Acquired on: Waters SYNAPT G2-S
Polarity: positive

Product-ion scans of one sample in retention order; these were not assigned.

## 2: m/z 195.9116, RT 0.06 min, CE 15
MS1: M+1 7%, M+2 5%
118.096 | 89; 125.049 | 37; 126.025 | 42; 128.063 | 42; 133.884 | 33
136.930 | 100; 138.967 | 33; 159.967 | 38; 161.031 | 60; 169.013 | 47

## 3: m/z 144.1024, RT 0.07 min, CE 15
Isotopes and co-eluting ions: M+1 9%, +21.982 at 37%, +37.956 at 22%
109.658 | 85; 114.633 | 85; 125.333 | 100; 144.105 | 85

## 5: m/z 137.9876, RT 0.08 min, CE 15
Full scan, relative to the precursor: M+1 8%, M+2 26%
137.072 | 100

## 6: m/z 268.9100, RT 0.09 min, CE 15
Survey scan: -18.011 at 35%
132.907 | 59; 134.903 | 100; 177.905 | 59; 179.202 | 35; 182.934 | 35
184.948 | 67; 198.930 | 37; 208.017 | 46; 214.230 | 37; 216.940 | 50

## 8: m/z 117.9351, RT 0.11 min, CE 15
100.723 | 100; 105.095 | 76; 105.620 | 36; 106.592 | 83; 112.875 | 40

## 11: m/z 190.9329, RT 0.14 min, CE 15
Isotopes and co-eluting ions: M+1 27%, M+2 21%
107.051 | 100; 130.074 | 33; 131.931 | 25; 132.907 | 26; 135.044 | 26
139.991 | 35; 150.916 | 26; 163.804 | 28

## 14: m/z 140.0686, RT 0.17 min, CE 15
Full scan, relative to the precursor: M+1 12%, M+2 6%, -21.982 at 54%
104.247 | 100; 105.526 | 56; 106.266 | 62; 110.365 | 59; 135.039 | 54

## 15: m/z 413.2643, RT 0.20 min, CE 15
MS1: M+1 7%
164.921 | 52; 189.868 | 58; 204.814 | 36; 258.043 | 30; 286.787 | 100
301.143 | 45; 307.375 | 29; 310.803 | 59; 328.811 | 30; 366.771 | 33

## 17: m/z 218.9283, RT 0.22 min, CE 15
136.927 | 56; 143.075 | 53; 145.080 | 56; 151.923 | 100; 169.934 | 85
176.066 | 50; 202.046 | 47; 217.141 | 44

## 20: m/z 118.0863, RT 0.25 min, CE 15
112.307 | 100; 112.324 | 65; 116.069 | 57

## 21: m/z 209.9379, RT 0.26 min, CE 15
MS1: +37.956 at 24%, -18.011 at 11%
105.017 | 44; 132.903 | 90; 133.902 | 50; 149.911 | 100; 150.914 | 24
150.966 | 32; 165.070 | 37; 166.930 | 63; 185.863 | 42; 190.934 | 37

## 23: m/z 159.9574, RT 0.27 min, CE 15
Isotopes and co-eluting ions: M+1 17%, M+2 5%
114.961 | 43; 147.878 | 100; 156.044 | 46

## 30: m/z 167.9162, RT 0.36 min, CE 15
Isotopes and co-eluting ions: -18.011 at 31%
123.668 | 71; 128.951 | 100

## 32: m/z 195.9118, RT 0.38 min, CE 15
113.964 | 37; 122.834 | 100; 123.077 | 37; 124.084 | 46; 125.886 | 88
136.929 | 46; 141.979 | 59; 152.043 | 54; 184.881 | 49

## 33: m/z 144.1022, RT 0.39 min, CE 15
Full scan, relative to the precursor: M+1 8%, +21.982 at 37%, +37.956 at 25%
125.845 | 33; 144.103 | 100

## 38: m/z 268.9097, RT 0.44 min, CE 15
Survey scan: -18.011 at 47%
133.110 | 68; 150.913 | 47; 151.860 | 58; 157.865 | 49; 167.833 | 49
180.091 | 64; 198.926 | 49; 210.882 | 100; 216.860 | 61; 243.060 | 49

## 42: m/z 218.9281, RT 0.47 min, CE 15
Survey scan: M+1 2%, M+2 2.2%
118.921 | 35; 128.063 | 100; 133.911 | 45; 136.934 | 64; 137.044 | 64
140.049 | 87; 143.071 | 46; 151.922 | 38; 159.891 | 47; 190.189 | 47

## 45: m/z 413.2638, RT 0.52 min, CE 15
179.849 | 40; 257.175 | 48; 273.854 | 50; 286.796 | 42; 288.701 | 48
294.767 | 63; 309.240 | 62; 319.229 | 44; 323.825 | 40; 338.793 | 100

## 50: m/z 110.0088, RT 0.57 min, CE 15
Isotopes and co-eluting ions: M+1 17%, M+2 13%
102.112 | 100

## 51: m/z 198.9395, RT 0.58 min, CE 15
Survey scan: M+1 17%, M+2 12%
108.963 | 50; 109.992 | 50; 111.963 | 75; 114.952 | 68; 140.914 | 86
140.919 | 86; 141.908 | 45; 147.155 | 93; 158.929 | 52; 176.116 | 100

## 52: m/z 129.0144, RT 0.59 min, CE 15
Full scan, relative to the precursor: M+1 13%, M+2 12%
110.008 | 100

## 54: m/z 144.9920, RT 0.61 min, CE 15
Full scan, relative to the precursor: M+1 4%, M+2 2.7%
102.287 | 100

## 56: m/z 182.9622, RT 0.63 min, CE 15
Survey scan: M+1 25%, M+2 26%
102.921 | 83; 106.144 | 94; 112.921 | 93; 116.967 | 100; 124.095 | 76
132.999 | 78; 141.897 | 79; 143.169 | 72; 150.152 | 85; 151.172 | 100

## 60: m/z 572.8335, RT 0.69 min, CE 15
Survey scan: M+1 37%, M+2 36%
112.896 | 46; 164.925 | 48; 180.905 | 100; 196.879 | 87; 202.885 | 79
260.844 | 60; 304.832 | 88; 318.802 | 29; 320.807 | 65; 336.776 | 34

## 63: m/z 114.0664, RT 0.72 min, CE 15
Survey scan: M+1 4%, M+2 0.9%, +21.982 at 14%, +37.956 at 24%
112.830 | 7; 114.066 | 100; 114.094 | 4

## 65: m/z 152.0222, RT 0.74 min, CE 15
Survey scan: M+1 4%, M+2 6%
108.045 | 59; 109.075 | 59; 110.074 | 100; 126.883 | 73; 136.038 | 47

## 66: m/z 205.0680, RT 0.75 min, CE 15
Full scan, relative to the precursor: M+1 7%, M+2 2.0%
102.943 | 100; 121.110 | 74

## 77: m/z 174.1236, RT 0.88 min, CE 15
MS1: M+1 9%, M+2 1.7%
125.073 | 48; 126.003 | 50; 128.071 | 100; 128.105 | 70; 128.110 | 61
130.096 | 77; 131.068 | 48; 134.047 | 62; 137.021 | 43; 145.065 | 56

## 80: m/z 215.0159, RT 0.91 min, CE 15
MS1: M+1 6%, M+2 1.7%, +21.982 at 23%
116.002 | 34; 118.921 | 98; 130.087 | 71; 130.123 | 100; 148.062 | 38
155.952 | 40; 160.021 | 46; 171.076 | 45; 175.145 | 78; 203.025 | 44

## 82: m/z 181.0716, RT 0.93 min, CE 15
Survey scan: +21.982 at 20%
118.922 | 20; 122.038 | 22; 124.049 | 46; 124.053 | 100; 136.079 | 24
137.047 | 18; 138.067 | 44; 150.023 | 49; 152.071 | 26; 154.169 | 37

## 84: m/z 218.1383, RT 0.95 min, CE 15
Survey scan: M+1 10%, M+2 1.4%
104.048 | 21; 121.055 | 23; 130.064 | 100; 132.046 | 24; 157.078 | 27
158.062 | 58; 160.060 | 69; 186.079 | 16; 202.050 | 17; 203.025 | 35

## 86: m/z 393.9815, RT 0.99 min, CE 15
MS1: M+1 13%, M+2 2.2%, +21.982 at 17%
101.976 | 55; 115.954 | 48; 124.040 | 58; 129.972 | 76; 131.952 | 76
145.965 | 56; 155.953 | 100; 184.096 | 99; 201.955 | 84; 219.043 | 63

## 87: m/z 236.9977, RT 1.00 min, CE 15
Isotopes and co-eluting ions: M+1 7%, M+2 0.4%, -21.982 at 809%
110.063 | 51; 114.067 | 100; 120.014 | 74; 128.896 | 54; 132.904 | 80
132.986 | 100; 138.026 | 61; 155.044 | 48; 175.058 | 74; 187.126 | 49

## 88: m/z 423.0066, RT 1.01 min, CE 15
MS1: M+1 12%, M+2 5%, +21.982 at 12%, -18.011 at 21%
106.982 | 14; 122.977 | 17; 124.992 | 100; 142.998 | 16; 168.981 | 37
186.995 | 15; 191.005 | 13; 212.967 | 14; 249.046 | 14; 365.865 | 14

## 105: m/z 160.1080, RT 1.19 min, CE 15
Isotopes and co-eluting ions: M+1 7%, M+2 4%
100.076 | 22; 102.091 | 39; 112.956 | 20; 116.048 | 33; 118.068 | 57
120.079 | 37; 131.072 | 48; 133.082 | 53; 135.092 | 21; 160.107 | 100

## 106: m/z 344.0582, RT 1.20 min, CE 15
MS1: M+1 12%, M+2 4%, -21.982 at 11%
136.994 | 100; 151.101 | 42; 155.995 | 49; 164.986 | 40; 183.001 | 36
183.963 | 38; 194.066 | 52; 209.020 | 42; 215.013 | 49; 235.841 | 74

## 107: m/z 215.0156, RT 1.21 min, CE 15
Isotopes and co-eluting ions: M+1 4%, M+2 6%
107.047 | 35; 111.043 | 30; 114.969 | 24; 118.057 | 36; 121.072 | 28
136.078 | 100; 140.062 | 22; 147.066 | 27; 171.052 | 20; 190.100 | 20

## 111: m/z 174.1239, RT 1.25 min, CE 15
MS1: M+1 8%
103.056 | 30; 112.114 | 36; 128.065 | 23; 130.068 | 37; 132.046 | 100
136.929 | 37; 148.089 | 21; 159.063 | 62; 164.130 | 86; 174.121 | 47

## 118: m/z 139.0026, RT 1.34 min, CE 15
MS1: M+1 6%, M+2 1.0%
110.059 | 90; 137.042 | 100

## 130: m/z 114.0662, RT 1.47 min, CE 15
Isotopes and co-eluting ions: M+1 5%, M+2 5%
113.005 | 100

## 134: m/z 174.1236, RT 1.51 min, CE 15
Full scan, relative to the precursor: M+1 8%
101.016 | 54; 104.069 | 79; 111.841 | 44; 117.057 | 56; 120.081 | 100
130.064 | 88; 132.078 | 62; 141.021 | 52; 143.073 | 41; 174.121 | 71

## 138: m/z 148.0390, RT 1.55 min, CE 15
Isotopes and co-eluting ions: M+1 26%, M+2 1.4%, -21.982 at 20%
107.063 | 22; 108.045 | 38; 109.051 | 100; 120.043 | 27; 122.032 | 24
133.077 | 45; 134.060 | 18; 136.089 | 18

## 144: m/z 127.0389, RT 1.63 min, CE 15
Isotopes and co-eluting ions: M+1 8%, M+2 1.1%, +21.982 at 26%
102.044 | 66; 114.030 | 63; 127.041 | 100

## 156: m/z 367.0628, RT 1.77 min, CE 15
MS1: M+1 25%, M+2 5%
117.058 | 38; 132.045 | 38; 144.081 | 100; 154.065 | 61; 156.080 | 62
170.059 | 42; 180.081 | 42; 184.074 | 50; 206.045 | 78; 230.081 | 39

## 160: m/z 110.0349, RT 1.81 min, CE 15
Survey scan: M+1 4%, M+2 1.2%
110.033 | 100

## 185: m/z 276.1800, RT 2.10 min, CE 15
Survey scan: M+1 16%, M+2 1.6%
141.070 | 100; 143.071 | 53; 144.103 | 58; 147.093 | 92; 154.067 | 71
157.081 | 51; 175.092 | 68; 201.050 | 60; 216.101 | 99; 276.180 | 89

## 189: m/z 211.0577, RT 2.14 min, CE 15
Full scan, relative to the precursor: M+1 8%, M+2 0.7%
126.092 | 27; 151.061 | 32; 164.070 | 100; 165.080 | 34; 165.109 | 36
168.081 | 25; 168.102 | 45; 184.074 | 27; 187.125 | 27; 193.049 | 38

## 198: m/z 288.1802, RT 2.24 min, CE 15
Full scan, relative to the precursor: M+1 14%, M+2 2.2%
117.059 | 70; 146.098 | 46; 150.103 | 46; 160.073 | 100; 181.051 | 46
192.103 | 84; 240.105 | 44; 249.124 | 45; 259.879 | 44; 263.738 | 50

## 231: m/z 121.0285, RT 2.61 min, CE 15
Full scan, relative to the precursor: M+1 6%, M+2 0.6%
101.931 | 100; 121.031 | 68

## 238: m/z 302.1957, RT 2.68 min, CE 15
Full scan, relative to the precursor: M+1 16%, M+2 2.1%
127.008 | 14; 135.041 | 11; 138.093 | 11; 144.102 | 23; 147.083 | 14
175.037 | 14; 213.912 | 12; 227.073 | 15; 240.099 | 12; 302.196 | 100

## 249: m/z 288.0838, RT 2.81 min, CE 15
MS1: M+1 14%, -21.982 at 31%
107.047 | 81; 130.064 | 84; 142.071 | 95; 150.056 | 60; 177.091 | 100
189.056 | 68; 191.068 | 66; 206.163 | 63; 211.810 | 92; 243.115 | 84

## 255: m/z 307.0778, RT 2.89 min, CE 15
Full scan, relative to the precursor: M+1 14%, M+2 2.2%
139.943 | 8; 147.011 | 48; 147.983 | 100; 150.096 | 8; 151.076 | 8
155.007 | 9; 163.008 | 61; 164.009 | 10; 165.022 | 12; 166.994 | 8

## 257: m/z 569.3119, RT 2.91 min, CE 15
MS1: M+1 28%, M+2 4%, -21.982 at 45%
162.012 | 16; 163.004 | 20; 164.987 | 15; 179.977 | 12; 225.966 | 21
226.971 | 31; 259.008 | 12; 347.077 | 12; 551.274 | 14; 569.310 | 100

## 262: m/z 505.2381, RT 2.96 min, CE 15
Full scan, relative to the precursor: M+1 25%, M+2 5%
131.087 | 8; 221.133 | 7; 231.045 | 8; 269.121 | 8; 330.130 | 8
330.207 | 11; 331.168 | 12; 400.030 | 10; 403.184 | 8; 505.241 | 100

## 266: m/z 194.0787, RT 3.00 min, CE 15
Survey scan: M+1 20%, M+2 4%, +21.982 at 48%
105.072 | 50; 121.027 | 100; 123.081 | 95; 127.042 | 58; 132.042 | 43
151.141 | 49; 154.063 | 39; 163.041 | 52; 163.987 | 50; 182.057 | 51

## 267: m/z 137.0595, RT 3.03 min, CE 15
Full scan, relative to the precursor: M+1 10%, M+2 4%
107.229 | 58; 134.100 | 100

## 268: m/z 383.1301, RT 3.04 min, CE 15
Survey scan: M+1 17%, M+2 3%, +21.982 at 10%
121.063 | 55; 124.041 | 33; 199.022 | 34; 207.099 | 100; 211.127 | 32
212.109 | 35; 234.084 | 41; 273.125 | 35; 301.125 | 39; 339.130 | 32

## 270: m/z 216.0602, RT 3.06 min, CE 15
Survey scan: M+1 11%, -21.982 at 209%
105.072 | 38; 115.052 | 64; 117.071 | 43; 121.067 | 74; 124.007 | 36
133.062 | 77; 134.928 | 89; 144.081 | 53; 161.060 | 100; 187.035 | 40

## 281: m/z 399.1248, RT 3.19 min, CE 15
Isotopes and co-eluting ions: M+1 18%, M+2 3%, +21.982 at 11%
106.981 | 33; 125.071 | 100; 128.088 | 29; 161.093 | 32; 202.075 | 28
223.092 | 44; 255.979 | 27; 272.086 | 31; 287.308 | 51; 359.824 | 29

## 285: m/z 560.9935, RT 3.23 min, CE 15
259.142 | 82; 267.021 | 68; 338.147 | 86; 364.685 | 79; 373.785 | 77
467.372 | 70; 486.299 | 87; 508.746 | 100; 513.962 | 68; 543.323 | 79
